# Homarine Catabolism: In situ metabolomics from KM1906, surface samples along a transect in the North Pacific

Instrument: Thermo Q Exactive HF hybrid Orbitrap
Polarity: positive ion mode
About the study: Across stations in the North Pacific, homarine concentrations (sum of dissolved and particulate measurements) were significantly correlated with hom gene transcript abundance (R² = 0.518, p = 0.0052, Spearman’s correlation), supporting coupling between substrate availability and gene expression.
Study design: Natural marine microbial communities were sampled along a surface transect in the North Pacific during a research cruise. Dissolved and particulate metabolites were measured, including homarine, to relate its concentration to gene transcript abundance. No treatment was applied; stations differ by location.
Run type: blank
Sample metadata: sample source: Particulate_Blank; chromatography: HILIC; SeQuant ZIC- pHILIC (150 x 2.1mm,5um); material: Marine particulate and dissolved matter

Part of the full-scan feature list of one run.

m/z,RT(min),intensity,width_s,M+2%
335.121,2.25,1.0e5,5,-
202.144,2.25,8.1e4,5,-
280.176,2.25,8.1e4,5,-
132.066,2.25,7.8e4,5,-
196.155,2.25,7.7e4,4,-
169.086,2.25,7.0e4,7,-
231.123,2.25,6.5e4,5,-
152.071,2.25,6.3e4,8,-
166.086,2.25,6.2e4,5,-
135.097,2.25,6.0e4,7,-
205.144,2.25,5.9e4,5,-
210.112,2.25,5.8e4,6,-
138.066,2.25,5.5e4,8,-
278.139,2.25,5.4e4,10,-
296.149,2.25,5.4e4,13,-
242.139,2.25,5.2e4,6,-
265.144,2.25,5.1e4,8,-
149.096,2.25,5.1e4,6,-
127.087,2.25,4.9e4,7,-
144.102,2.25,4.6e4,26,-
110.060,2.25,4.6e4,23,-
127.076,2.25,4.5e4,17,-
184.097,2.25,4.3e4,7,-
97.065,2.25,4.2e4,34,-
109.065,2.25,4.1e4,11,-
318.191,2.25,4.0e4,17,-
199.097,2.25,3.9e4,13,-
262.165,2.25,3.7e4,18,-
369.429,2.25,3.7e4,10,-
187.144,2.25,3.7e4,10,-
111.081,2.25,3.5e4,68,-
330.192,2.25,3.5e4,6,-
256.155,2.25,3.4e4,11,-
193.134,2.25,3.1e4,24,-
340.394,2.25,3.0e4,14,-
258.170,2.25,2.9e4,6,-
122.060,2.25,2.7e4,11,-
105.070,2.26,1.0e5,10,-
206.139,2.26,1.0e5,5,-
98.072,2.26,8.0e4,9,-
